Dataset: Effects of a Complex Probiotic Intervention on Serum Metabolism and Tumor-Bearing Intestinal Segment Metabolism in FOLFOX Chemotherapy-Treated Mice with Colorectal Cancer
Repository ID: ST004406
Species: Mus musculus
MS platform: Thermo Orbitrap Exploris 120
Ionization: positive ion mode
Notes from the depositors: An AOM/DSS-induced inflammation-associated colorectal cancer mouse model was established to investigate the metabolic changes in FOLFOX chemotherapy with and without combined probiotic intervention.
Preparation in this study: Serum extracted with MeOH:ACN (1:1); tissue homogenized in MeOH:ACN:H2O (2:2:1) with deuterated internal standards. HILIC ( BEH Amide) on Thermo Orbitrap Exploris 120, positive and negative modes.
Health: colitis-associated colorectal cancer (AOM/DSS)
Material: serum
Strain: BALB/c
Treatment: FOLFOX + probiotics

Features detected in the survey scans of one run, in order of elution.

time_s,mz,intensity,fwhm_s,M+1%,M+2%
102,713.559,8.6e5,3,-,-
102,830.683,8.1e5,3,-,-
102,279.159,4.8e5,64,-,-
102,84.405,4.5e5,3,-,-
102,83.733,3.1e5,3,-,-
102,769.561,2.9e6,5,42,-
102,76.618,1.8e6,3,-,-
102,1079.862,1.0e6,4,-,-
102,392.279,9.5e5,8,-,-
102,777.494,7.7e5,3,-,-
102,226.159,5.5e5,64,-,-
102,342.264,5.1e5,3,-,-
103,703.793,1.6e6,7,-,-
103,80.618,1.5e6,6,-,-
103,536.406,1.3e6,5,-,-
103,81.513,1.2e6,3,-,-
103,807.570,1.2e6,15,59,-
103,736.565,1.1e6,3,92,-
103,115.087,8.5e5,7,-,-
103,781.547,6.4e5,8,-,-
104,714.564,2.4e6,7,-,-
104,704.727,1.2e6,5,-,-
104,1084.824,1.1e6,4,82,-
104,578.420,6.5e5,5,-,-
104,132.102,5.0e5,4,-,-
104,274.274,4.1e5,15,-,-
104,1065.852,3.2e6,6,149,-
104,368.280,3.0e6,6,25,-
104,79.733,1.7e6,6,-,-
104,175.891,9.3e5,7,-,-
104,1073.329,9.0e5,3,-,-
104,79.844,7.0e5,6,-,-
105,176.019,2.3e6,6,-,-
105,1073.834,2.3e6,5,121,-
105,78.510,2.1e6,7,-,-
105,175.896,1.6e6,8,29,-
105,80.618,1.5e6,5,-,-
105,596.345,1.5e6,3,-,-
105,721.541,1.4e6,6,65,-
105,699.540,1.2e6,6,-,-
105,176.142,5.8e5,6,-,-
105,371.264,2.6e6,6,37,-
105,739.511,2.4e6,8,41,-
105,801.540,1.3e6,5,-,-
105,176.146,8.4e5,7,-,-
106,761.628,1.3e6,5,-,-
106,185.077,1.0e6,7,-,-
106,76.841,6.9e5,5,-,-
106,80.729,6.0e5,8,-,-
106,82.504,4.1e5,7,-,-
107,76.730,2.8e6,7,-,-
107,687.543,1.6e6,7,47,-
107,174.103,1.2e6,4,-,-
107,636.492,7.9e5,5,-,-
107,344.280,2.2e6,5,20,-
107,606.296,1.7e6,5,-,-
107,727.515,1.3e6,6,-,-
107,634.481,1.1e6,3,-,-
107,622.478,1.1e6,5,-,-
107,984.226,1.1e6,3,-,-
107,976.743,1.0e6,3,-,-
107,391.777,8.2e5,5,-,-
107,151.032,7.0e5,4,-,-
107,84.081,3.7e5,5,-,-
108,75.061,2.2e6,5,-,-
108,711.543,1.9e6,6,39,-
108,140.002,1.9e6,6,-,-
108,632.946,1.9e6,4,62,-
108,549.374,1.3e6,5,-,-
108,661.527,1.2e6,6,-,-
108,1112.673,1.1e6,3,64,-
108,283.172,9.9e5,3,-,-
108,75.172,8.4e5,5,-,-
108,438.321,5.2e5,3,-,-
109,506.361,2.6e6,7,-,-
109,1131.827,2.2e6,3,61,-
109,673.526,2.0e6,5,42,-
109,342.264,1.5e6,5,-,-
109,827.661,1.2e6,13,-,-
109,504.345,1.1e6,4,-,-
109,697.523,8.9e5,5,-,-
109,805.621,7.1e5,4,-,-
109,809.647,7.0e5,5,-,-
109,713.498,6.7e5,3,-,-
109,219.076,6.7e5,5,-,-
109,783.572,6.3e5,6,-,-
109,100.039,5.7e5,6,-,-
109,823.633,5.7e5,3,-,-
109,583.298,5.1e5,3,-,-
109,98.975,5.0e5,6,-,-
109,788.670,4.6e5,3,-,-
109,118.634,4.4e5,3,-,-
109,1003.709,3.1e6,3,54,-
109,831.694,2.9e6,6,45,28
109,116.415,2.2e6,3,-,-
109,158.012,1.3e6,8,-,-
109,116.527,1.2e6,3,-,-
109,1129.810,1.1e6,3,-,-
109,1001.692,1.1e6,3,-,-
109,116.191,8.9e5,3,-,-
109,1085.686,6.4e5,3,-,-
109,328.247,5.2e5,5,-,-
109,118.032,5.0e5,4,-,-
109,116.303,4.9e5,3,-,-
109,173.071,4.6e5,4,-,-
109,137.046,4.5e5,3,-,-
109,762.593,4.4e5,3,-,-
109,789.615,3.8e5,4,-,-
109,264.107,3.6e5,5,-,-
109,90.091,3.2e5,3,-,-
110,560.312,3.1e6,5,37,-
110,1103.796,2.2e6,3,45,-
110,111.055,1.6e6,8,-,-
110,647.512,1.5e6,4,28,-
110,999.678,1.3e6,3,-,-
110,115.967,1.2e6,3,-,-
110,989.696,1.2e6,3,-,-
110,165.051,9.7e5,4,-,-
110,108.055,9.0e5,5,-,-
110,604.432,8.8e5,4,-,-
110,524.690,7.3e5,3,-,-
110,817.679,7.1e5,5,-,-
110,1198.906,6.7e5,3,68,-
110,114.066,5.8e5,6,-,-
110,200.997,4.8e5,7,-,-
110,116.070,4.2e5,4,-,-
110,97.076,3.2e5,5,-,-
111,1029.686,2.2e6,3,70,-
111,181.028,2.0e6,6,-,-
111,752.464,1.4e6,5,-,-
111,532.336,1.2e6,3,-,-
111,1101.780,1.1e6,3,56,-
111,83.060,7.6e5,6,-,-
111,1099.766,7.4e5,3,-,-
111,592.434,7.0e5,4,-,-
111,122.071,6.9e5,7,-,-
111,169.076,5.2e5,5,-,-
111,70.065,5.0e5,5,-,-
111,130.159,3.5e5,5,-,-
111,975.677,3.1e6,3,52,-
111,961.661,2.8e6,3,61,-
111,566.417,2.5e6,4,29,-
111,747.430,2.3e6,3,-,-
111,140.002,2.3e6,5,-,-
111,1037.655,1.7e6,3,71,-
111,502.327,1.3e6,4,-,-
111,749.446,1.1e6,3,-,-
111,113.077,9.4e5,3,-,-
111,803.663,8.6e5,6,69,-
111,1057.655,8.1e5,4,-,-
111,548.311,6.0e5,5,-,-
111,509.344,5.9e5,4,-,-
111,130.086,5.9e5,5,-,-
111,85.076,3.1e5,4,-,-
112,594.486,3.2e6,4,38,-
112,110.298,2.9e6,3,-,-
112,455.188,2.8e6,3,-,-
112,1021.628,2.4e6,3,81,34
112,112.853,2.3e6,3,-,-
112,464.312,2.1e6,3,22,-
112,574.383,1.8e6,4,-,-
112,228.098,1.7e6,4,-,-
112,600.400,1.7e6,5,41,-
112,184.077,1.5e6,5,-,-
112,997.624,1.4e6,3,47,-
112,112.964,1.3e6,3,-,-
112,124.086,1.1e6,4,-,-
112,594.308,1.1e6,3,-,-
112,479.332,1.1e6,3,-,-
112,598.387,1.1e6,4,-,-
112,576.400,9.4e5,3,-,-
112,1050.662,8.8e5,4,84,-
112,515.313,8.2e5,3,-,-
112,110.409,8.1e5,3,-,-
112,1026.661,5.3e5,3,-,-
113,118.186,3.0e6,3,-,-
113,592.471,2.8e6,4,27,-
113,795.429,2.6e6,3,-,-
113,745.586,2.1e6,4,-,-
113,118.298,1.7e6,3,-,-
113,596.373,1.3e6,3,-,-
113,747.601,1.1e6,3,-,-
113,1078.690,6.3e5,5,-,-
113,1041.177,4.3e5,3,-,-
113,274.183,2.3e6,3,-,-
113,1105.721,1.8e6,3,-,-
113,1117.717,1.5e6,3,68,-
113,1061.658,1.5e6,3,79,-
113,771.429,1.3e6,2,-,-
113,115.520,1.2e6,2,-,-
113,199.001,1.1e6,10,-,-
113,115.631,6.1e5,3,-,-
114,480.308,2.1e6,3,-,-
114,622.338,1.7e6,4,-,-
114,382.259,1.2e6,3,-,-
114,529.330,9.8e5,5,-,-
115,121.301,2.7e6,3,-,-
115,118.634,2.6e6,3,-,-
115,1059.732,2.4e6,3,-,-
115,121.412,1.6e6,3,-,-
